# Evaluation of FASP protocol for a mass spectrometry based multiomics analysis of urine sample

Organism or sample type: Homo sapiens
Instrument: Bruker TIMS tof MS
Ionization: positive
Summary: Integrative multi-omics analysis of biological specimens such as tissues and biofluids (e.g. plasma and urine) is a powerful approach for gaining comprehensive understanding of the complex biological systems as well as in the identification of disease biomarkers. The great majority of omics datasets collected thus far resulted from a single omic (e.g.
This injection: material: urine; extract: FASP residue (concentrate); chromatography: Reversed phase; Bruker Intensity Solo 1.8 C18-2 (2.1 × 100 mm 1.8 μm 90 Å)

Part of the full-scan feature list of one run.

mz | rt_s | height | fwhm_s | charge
941.3150 | 4 | 7.2e3 | 3 | -
668.8656 | 4 | 6.4e3 | 3 | -
1043.2956 | 4 | 4.5e3 | 3 | 1
1111.7844 | 4 | 3.9e3 | 3 | 1
1088.1183 | 4 | 3.6e3 | 4 | -
1065.7911 | 4 | 2.6e3 | 3 | -
975.3086 | 4 | 6.6e3 | 3 | 2
952.1441 | 4 | 5.4e3 | 3 | -
1065.4561 | 4 | 4.7e3 | 3 | -
1077.2893 | 4 | 4.4e3 | 3 | 1
1145.2763 | 4 | 3.4e3 | 3 | -
1133.7785 | 4 | 2.2e3 | 3 | -
1076.7876 | 4 | 1.0e4 | 4 | 1
839.3343 | 4 | 1.0e4 | 4 | 2
1144.7747 | 4 | 7.9e3 | 3 | -
929.4816 | 4 | 4.8e3 | 3 | -
703.3610 | 4 | 4.1e3 | 3 | -
771.3472 | 4 | 7.5e3 | 3 | 2
997.4691 | 4 | 5.5e3 | 3 | -
1246.7537 | 4 | 5.5e3 | 3 | 1
772.8503 | 4 | 3.5e3 | 4 | 1
952.4785 | 4 | 2.7e3 | 3 | -
1156.1053 | 4 | 2.6e3 | 3 | 1
295.9406 | 4 | 2.5e3 | 2 | -
975.1418 | 4 | 3.4e3 | 3 | -
1280.7486 | 4 | 2.4e3 | 3 | -
737.3539 | 4 | 5.9e3 | 3 | -
884.1571 | 4 | 3.5e3 | 3 | -
420.8823 | 4 | 2.7e3 | 4 | -
929.8169 | 4 | 2.6e3 | 3 | -
1111.1152 | 4 | 2.2e3 | 3 | -
1088.4532 | 4 | 2.7e3 | 3 | -
365.1034 | 4 | 2.7e3 | 2 | -
826.8521 | 4 | 2.4e3 | 4 | -
403.2431 | 4 | 2.3e3 | 6 | -
1111.2834 | 4 | 3.8e3 | 4 | -
692.8302 | 4 | 3.0e3 | 4 | -
1020.1315 | 5 | 4.8e3 | 3 | -
1009.3023 | 5 | 5.3e3 | 3 | 1
997.8040 | 5 | 3.2e3 | 3 | -
1020.4654 | 5 | 2.8e3 | 3 | -
1043.1282 | 5 | 3.0e3 | 3 | -
288.9202 | 9 | 2.6e3 | 5 | -
177.0058 | 40 | 3.6e3 | 6 | -
303.0252 | 41 | 9.9e3 | 5 | -
305.0233 | 41 | 4.0e3 | 3 | -
304.0262 | 41 | 3.6e3 | 4 | -
145.0333 | 41 | 2.4e3 | 6 | -
289.0351 | 41 | 2.5e3 | 5 | -
185.0649 | 41 | 2.4e3 | 7 | -
187.0803 | 43 | 7.1e3 | 7 | -
244.9813 | 43 | 4.3e3 | 7 | 1
260.9587 | 43 | 3.4e3 | 6 | -
234.9598 | 43 | 2.9e3 | 7 | -
229.0030 | 43 | 2.3e3 | 5 | -
56.9645 | 43 | 1.2e4 | 7 | -
242.9960 | 43 | 9.1e3 | 6 | -
55.9565 | 43 | 3.2e3 | 5 | -
243.9961 | 43 | 2.8e3 | 6 | -
131.0364 | 43 | 2.5e3 | 7 | -
358.9598 | 43 | 2.3e3 | 6 | -
145.0162 | 44 | 1.1e4 | 7 | 1
296.9409 | 44 | 2.5e3 | 6 | -
130.0400 | 44 | 2.5e3 | 7 | -
44.0494 | 44 | 2.1e3 | 6 | -
261.0290 | 44 | 1.1e4 | 6 | -
244.0197 | 44 | 1.1e4 | 5 | -
245.0164 | 44 | 1.0e4 | 6 | -
189.0959 | 44 | 8.4e3 | 6 | -
40.9697 | 44 | 7.6e3 | 6 | -
259.0138 | 44 | 6.7e3 | 5 | -
70.9794 | 44 | 6.6e3 | 6 | -
183.9624 | 44 | 5.9e3 | 5 | -
274.9908 | 44 | 5.2e3 | 6 | 1
39.9619 | 44 | 4.1e3 | 6 | -
234.1797 | 44 | 3.6e3 | 6 | -
140.9160 | 44 | 3.5e3 | 6 | -
263.0271 | 44 | 3.4e3 | 6 | 1
170.9269 | 44 | 2.9e3 | 6 | -
99.0285 | 44 | 2.8e3 | 6 | -
274.9721 | 44 | 2.8e3 | 6 | -
261.0068 | 44 | 2.7e3 | 3 | -
540.8768 | 44 | 2.6e3 | 5 | -
290.9852 | 44 | 2.5e3 | 5 | 1
59.0489 | 44 | 2.3e3 | 5 | -
88.9521 | 44 | 2.2e3 | 5 | -
426.8976 | 45 | 9.2e3 | 5 | 1
216.9493 | 45 | 9.0e3 | 6 | 1
556.8549 | 45 | 8.5e3 | 5 | 1
572.8322 | 45 | 8.3e3 | 5 | 1
242.0041 | 45 | 7.9e3 | 6 | -
232.9268 | 45 | 7.0e3 | 8 | -
69.9827 | 45 | 6.8e3 | 6 | -
184.9591 | 45 | 6.2e3 | 6 | 1
277.0062 | 45 | 4.6e3 | 7 | 1
274.9476 | 45 | 4.0e3 | 6 | -
303.0754 | 45 | 3.9e3 | 6 | -
262.0305 | 45 | 3.4e3 | 6 | -
230.8883 | 45 | 3.3e3 | 5 | -
670.8346 | 45 | 2.7e3 | 3 | 1
330.9286 | 45 | 2.5e3 | 6 | -
301.0598 | 45 | 2.5e3 | 6 | -
81.0181 | 45 | 2.5e3 | 6 | -
364.9172 | 45 | 2.4e3 | 7 | -
260.9697 | 45 | 2.2e3 | 3 | -
260.0146 | 45 | 2.2e3 | 6 | -
258.9720 | 45 | 1.1e4 | 6 | -
474.8298 | 45 | 7.0e3 | 5 | -
588.8096 | 45 | 5.1e3 | 4 | 1
346.9061 | 45 | 4.6e3 | 5 | -
218.9091 | 45 | 3.8e3 | 6 | -
362.8834 | 45 | 3.2e3 | 5 | -
686.8106 | 45 | 3.0e3 | 6 | -
398.9037 | 45 | 2.6e3 | 6 | 1
687.8124 | 45 | 2.4e3 | 3 | -
83.0211 | 46 | 4.3e3 | 3 | -
318.9352 | 48 | 7.4e3 | 5 | 1
396.8819 | 48 | 4.0e3 | 5 | 1
516.8789 | 48 | 3.2e3 | 4 | -
480.8452 | 48 | 3.1e3 | 5 | -
412.8595 | 48 | 2.5e3 | 5 | -
334.9119 | 48 | 1.1e4 | 5 | 1
402.8990 | 48 | 1.1e4 | 5 | 1
350.8883 | 48 | 1.1e4 | 5 | 1
266.9258 | 48 | 6.1e3 | 6 | 1
464.8691 | 48 | 4.1e3 | 5 | 1
532.8552 | 48 | 3.9e3 | 5 | 1
616.8172 | 48 | 3.5e3 | 4 | 1
548.8314 | 48 | 3.3e3 | 5 | -
606.8589 | 48 | 2.7e3 | 5 | 1
684.8041 | 48 | 2.5e3 | 4 | -
386.9224 | 48 | 2.4e3 | 5 | 1
420.8956 | 48 | 2.2e3 | 5 | -
662.8112 | 48 | 2.2e3 | 3 | 1
730.7960 | 48 | 2.2e3 | 4 | 1
486.8615 | 49 | 9.4e3 | 5 | -
502.8361 | 49 | 7.9e3 | 5 | 1
282.9030 | 49 | 7.1e3 | 5 | -
470.8853 | 49 | 6.2e3 | 5 | 1
434.8490 | 49 | 5.9e3 | 4 | 1
518.8105 | 49 | 4.8e3 | 4 | -
408.9165 | 49 | 4.6e3 | 5 | -
600.8424 | 49 | 4.2e3 | 4 | -
204.9556 | 49 | 3.6e3 | 6 | -
538.8727 | 49 | 3.5e3 | 5 | 1
570.8227 | 49 | 3.4e3 | 4 | -
668.8288 | 49 | 2.9e3 | 4 | -
340.9298 | 49 | 2.3e3 | 6 | -
250.9475 | 49 | 2.3e3 | 6 | -
272.9427 | 49 | 1.1e4 | 6 | 1
220.9326 | 49 | 8.4e3 | 5 | -
336.8414 | 49 | 7.2e3 | 5 | 1
356.9045 | 49 | 6.0e3 | 5 | 1
554.8482 | 49 | 4.5e3 | 5 | 1
690.8213 | 49 | 3.5e3 | 3 | 1
366.8630 | 49 | 3.3e3 | 5 | -
622.8346 | 49 | 3.3e3 | 5 | -
706.7969 | 49 | 2.9e3 | 4 | 1
638.8098 | 49 | 2.7e3 | 5 | -
758.8080 | 49 | 2.5e3 | 3 | 1
560.8660 | 49 | 2.4e3 | 5 | -
774.7826 | 49 | 2.3e3 | 3 | -
752.7900 | 49 | 2.2e3 | 4 | -
674.8465 | 49 | 2.1e3 | 5 | -
488.8597 | 49 | 2.1e3 | 4 | -
90.9760 | 50 | 1.1e4 | 6 | -
456.8407 | 50 | 8.1e3 | 4 | -
236.9041 | 50 | 7.9e3 | 6 | 1
372.8786 | 50 | 7.6e3 | 4 | -
378.8975 | 50 | 5.5e3 | 5 | -
508.8537 | 50 | 4.7e3 | 4 | -
524.8281 | 50 | 3.7e3 | 4 | -
388.8536 | 50 | 3.7e3 | 5 | -
158.9630 | 50 | 3.5e3 | 5 | -
446.8847 | 50 | 3.4e3 | 4 | -
576.8400 | 50 | 3.2e3 | 4 | -
492.8791 | 50 | 3.2e3 | 4 | 1
362.9237 | 50 | 3.1e3 | 4 | -
644.8274 | 50 | 3.1e3 | 4 | -
628.8520 | 50 | 2.4e3 | 4 | -
712.8131 | 50 | 2.2e3 | 4 | -
190.9108 | 51 | 5.1e3 | 4 | -
394.8718 | 51 | 4.7e3 | 5 | -
462.8583 | 51 | 3.4e3 | 4 | -
478.8334 | 51 | 2.2e3 | 4 | -
326.8846 | 51 | 2.2e3 | 5 | -
374.8767 | 51 | 2.1e3 | 3 | -
294.8748 | 51 | 5.2e3 | 3 | -
362.8614 | 51 | 5.0e3 | 4 | -
174.9368 | 51 | 4.6e3 | 4 | -
124.9218 | 51 | 4.6e3 | 4 | -
106.9497 | 51 | 4.5e3 | 5 | -
430.8472 | 51 | 3.5e3 | 4 | -
276.8698 | 51 | 3.3e3 | 4 | -
514.8098 | 51 | 3.2e3 | 3 | -
582.7972 | 51 | 2.7e3 | 3 | -
566.8216 | 51 | 2.5e3 | 3 | -
492.8165 | 51 | 2.2e3 | 3 | -
316.8668 | 52 | 7.3e3 | 4 | -
378.8363 | 52 | 6.3e3 | 4 | -
40.9611 | 52 | 6.1e3 | 11 | -
203.2219 | 52 | 5.5e3 | 9 | -
332.8409 | 52 | 5.1e3 | 4 | -
60.0805 | 52 | 4.7e3 | 6 | -
446.8219 | 52 | 4.0e3 | 4 | -
300.8932 | 52 | 3.8e3 | 4 | -
394.8102 | 52 | 3.7e3 | 4 | -
384.8536 | 52 | 3.4e3 | 3 | -
468.8143 | 52 | 3.2e3 | 3 | -
462.7971 | 52 | 3.0e3 | 3 | -
498.8344 | 52 | 3.0e3 | 3 | -
452.8400 | 52 | 2.5e3 | 3 | -
226.8897 | 52 | 2.5e3 | 6 | -
206.8845 | 52 | 2.4e3 | 3 | -
520.8264 | 52 | 2.3e3 | 3 | -
400.8278 | 52 | 2.3e3 | 4 | -
348.8152 | 52 | 2.2e3 | 4 | -
189.1586 | 52 | 1.1e4 | 6 | 1
164.9198 | 52 | 4.6e3 | 11 | -
205.1533 | 52 | 2.8e3 | 6 | -
264.8432 | 53 | 9.3e3 | 2 | -
250.8664 | 53 | 5.8e3 | 3 | -
266.8405 | 53 | 5.3e3 | 3 | -
84.0804 | 53 | 3.3e3 | 9 | -
130.0854 | 53 | 2.5e3 | 5 | -
243.1090 | 53 | 2.3e3 | 5 | -
232.8953 | 54 | 1.1e4 | 5 | -
216.9210 | 54 | 4.7e3 | 9 | -
211.1406 | 54 | 3.9e3 | 3 | -
234.8926 | 54 | 3.8e3 | 7 | -
227.1145 | 54 | 3.4e3 | 5 | -
310.8396 | 54 | 2.8e3 | 5 | -
296.8617 | 54 | 2.2e3 | 5 | -
322.8139 | 54 | 3.0e3 | 5 | -
306.8385 | 54 | 2.9e3 | 6 | -
98.9183 | 55 | 4.4e3 | 13 | -
116.8899 | 55 | 4.0e3 | 10 | -
58.9531 | 55 | 2.3e3 | 9 | -
180.8939 | 56 | 6.4e3 | 10 | -
196.8674 | 56 | 8.3e3 | 12 | -
238.8514 | 56 | 5.6e3 | 9 | -
314.7817 | 56 | 2.6e3 | 11 | -
222.8667 | 57 | 3.4e3 | 11 | -
256.8127 | 57 | 3.0e3 | 13 | -
298.8078 | 57 | 2.2e3 | 10 | -
254.8241 | 58 | 4.3e3 | 5 | -
296.8113 | 58 | 3.2e3 | 6 | -
212.8408 | 58 | 3.8e3 | 14 | -
240.8380 | 58 | 2.9e3 | 12 | -
222.8778 | 58 | 2.6e3 | 7 | -
270.7969 | 59 | 2.8e3 | 11 | -
312.7849 | 59 | 2.6e3 | 9 | -
302.7432 | 59 | 2.1e3 | 10 | -
82.9445 | 60 | 4.4e3 | 13 | -
304.7404 | 60 | 3.2e3 | 10 | -
164.9280 | 60 | 2.7e3 | 10 | -
286.7694 | 60 | 2.4e3 | 10 | -
83.0211 | 61 | 5.3e3 | 8 | -
180.9018 | 61 | 5.0e3 | 9 | -
98.9947 | 61 | 2.8e3 | 6 | -
224.8635 | 61 | 2.6e3 | 13 | -
56.9646 | 61 | 2.4e3 | 7 | -
272.7932 | 62 | 2.5e3 | 12 | -
290.7638 | 63 | 2.2e3 | 10 | -
288.7668 | 63 | 3.5e3 | 10 | -
203.2218 | 63 | 2.9e3 | 3 | -
194.9943 | 63 | 2.4e3 | 8 | -
205.0231 | 63 | 2.3e3 | 6 | -
216.0132 | 64 | 4.0e3 | 12 | -
191.0308 | 64 | 5.4e3 | 6 | -
214.0548 | 64 | 4.0e3 | 7 | -
230.0286 | 65 | 4.7e3 | 7 | 1
196.9807 | 65 | 2.8e3 | 6 | -
76.0753 | 66 | 9.3e3 | 10 | -
221.0406 | 66 | 7.9e3 | 6 | -
257.0014 | 66 | 4.1e3 | 7 | -
205.0668 | 66 | 3.8e3 | 8 | -
156.0159 | 66 | 3.8e3 | 4 | -
260.0511 | 66 | 3.7e3 | 4 | -
176.0097 | 66 | 3.4e3 | 4 | -
170.0912 | 66 | 3.4e3 | 7 | -
241.0278 | 66 | 2.9e3 | 8 | -
175.1428 | 66 | 2.6e3 | 7 | -
200.0392 | 66 | 2.5e3 | 11 | -
219.0459 | 66 | 2.2e3 | 7 | -
381.0766 | 66 | 7.4e3 | 6 | -
203.0513 | 66 | 6.3e3 | 7 | 1
263.0719 | 66 | 2.2e3 | 4 | -
59.0726 | 67 | 3.3e3 | 6 | -
207.0132 | 67 | 2.4e3 | 9 | -
188.1742 | 68 | 5.0e3 | 4 | -
58.0648 | 68 | 7.8e3 | 10 | -
290.1440 | 69 | 3.2e3 | 10 | -
362.1636 | 70 | 8.7e3 | 5 | 1
209.9792 | 70 | 3.7e3 | 7 | -
86.0709 | 70 | 2.5e3 | 7 | -
307.0636 | 70 | 5.6e3 | 6 | 1
194.0056 | 70 | 3.2e3 | 6 | -
323.0372 | 70 | 3.0e3 | 6 | -
399.1420 | 71 | 4.8e3 | 5 | -
369.0600 | 71 | 4.3e3 | 7 | -
271.9765 | 72 | 4.2e3 | 6 | -
256.0042 | 72 | 4.1e3 | 6 | -
138.0539 | 74 | 1.1e4 | 14 | -
291.1278 | 74 | 3.1e3 | 18 | -
225.1300 | 74 | 4.8e3 | 6 | 1
747.2720 | 74 | 2.7e3 | 7 | 1
342.1383 | 75 | 2.3e3 | 12 | -
241.1045 | 75 | 3.4e3 | 6 | -
302.1326 | 75 | 3.2e3 | 15 | -
357.2470 | 75 | 2.4e3 | 9 | -
316.2069 | 75 | 2.2e3 | 5 | -
251.1099 | 76 | 8.3e3 | 6 | 1
259.1384 | 76 | 3.8e3 | 13 | 1
158.1275 | 76 | 2.6e3 | 6 | -
116.0696 | 76 | 2.5e3 | 7 | -
247.1383 | 77 | 5.7e3 | 11 | 1
267.0830 | 77 | 3.8e3 | 5 | -
172.1069 | 78 | 3.3e3 | 7 | -
381.0768 | 78 | 8.1e3 | 12 | -
417.1952 | 78 | 6.7e3 | 8 | 1
656.1962 | 78 | 4.9e3 | 20 | -
244.0775 | 78 | 4.6e3 | 22 | -
257.0728 | 78 | 3.7e3 | 15 | -
215.0514 | 78 | 2.6e3 | 14 | -
335.0925 | 79 | 8.1e3 | 13 | 1
264.1173 | 79 | 4.6e3 | 14 | 1
171.0753 | 79 | 4.4e3 | 9 | 1
351.0663 | 79 | 4.2e3 | 11 | -
219.1689 | 79 | 3.6e3 | 8 | 1
335.1325 | 79 | 2.3e3 | 8 | 1
406.1293 | 79 | 2.2e3 | 11 | 1
273.0466 | 79 | 2.2e3 | 9 | -
61.0393 | 80 | 7.0e3 | 25 | -
332.0930 | 80 | 5.2e3 | 20 | -
273.1535 | 80 | 2.4e3 | 10 | -
454.1251 | 80 | 2.3e3 | 10 | 1
314.0826 | 80 | 7.8e3 | 19 | -
189.1222 | 81 | 5.2e3 | 9 | -
163.0590 | 81 | 3.8e3 | 23 | -
330.0562 | 81 | 3.5e3 | 13 | 1
261.1062 | 81 | 3.1e3 | 13 | -
295.1003 | 81 | 2.9e3 | 15 | -
409.0816 | 81 | 2.5e3 | 14 | -
283.0882 | 81 | 2.3e3 | 11 | -
243.0960 | 82 | 7.2e3 | 13 | -
366.1062 | 82 | 3.7e3 | 11 | -
379.0820 | 82 | 3.1e3 | 17 | 1
198.0861 | 82 | 4.2e3 | 9 | -
187.0565 | 82 | 2.3e3 | 12 | -
420.1085 | 83 | 2.3e3 | 15 | 1
453.1221 | 84 | 7.3e3 | 14 | -
310.1113 | 84 | 3.1e3 | 16 | 1
348.0669 | 84 | 2.2e3 | 19 | -
246.1067 | 84 | 7.9e3 | 12 | -
589.1440 | 84 | 6.7e3 | 14 | 1
251.0987 | 84 | 5.9e3 | 10 | 1
263.0853 | 84 | 5.4e3 | 16 | 1
325.1103 | 84 | 4.9e3 | 25 | -
247.0908 | 84 | 4.3e3 | 15 | 1
205.0807 | 84 | 2.3e3 | 18 | -
698.2257 | 85 | 4.3e3 | 14 | -
176.1017 | 86 | 5.2e3 | 8 | -
713.1960 | 86 | 2.9e3 | 15 | -
284.0833 | 86 | 2.8e3 | 12 | -
110.0591 | 86 | 2.8e3 | 14 | -
512.1935 | 86 | 3.0e3 | 31 | -
286.0901 | 87 | 6.7e3 | 19 | -
249.1071 | 87 | 4.2e3 | 12 | -
197.0513 | 87 | 3.6e3 | 13 | -
201.1583 | 87 | 2.6e3 | 7 | -
263.9950 | 87 | 2.5e3 | 14 | -
705.7852 | 87 | 2.3e3 | 6 | 2
292.1008 | 88 | 1.0e4 | 33 | -
132.0644 | 88 | 4.9e3 | 13 | -
238.0364 | 88 | 3.5e3 | 18 | -
380.1159 | 88 | 2.7e3 | 21 | -
215.0147 | 88 | 8.1e3 | 17 | -
689.2062 | 88 | 3.2e3 | 13 | -
68.0491 | 88 | 3.1e3 | 13 | -
127.0492 | 89 | 1.1e4 | 9 | 1
258.1429 | 89 | 4.2e3 | 9 | -
83.0599 | 89 | 2.5e3 | 9 | -
170.0910 | 89 | 6.3e3 | 10 | -
124.0859 | 90 | 1.0e4 | 10 | 1
166.0961 | 90 | 7.1e3 | 9 | -
81.0443 | 90 | 3.6e3 | 8 | -
194.0910 | 90 | 3.5e3 | 10 | 1
384.1473 | 90 | 3.5e3 | 26 | 1
267.1069 | 90 | 3.0e3 | 11 | 1
219.0824 | 90 | 2.8e3 | 10 | -
224.9869 | 90 | 2.1e3 | 14 | -
248.1111 | 91 | 8.2e3 | 14 | -
262.1017 | 91 | 4.0e3 | 16 | -
527.1547 | 91 | 3.3e3 | 13 | -
684.2501 | 91 | 2.6e3 | 14 | -
320.1066 | 92 | 4.0e3 | 18 | -
667.2245 | 92 | 2.3e3 | 15 | -
341.0994 | 92 | 5.6e3 | 10 | -
318.1273 | 92 | 3.6e3 | 10 | -
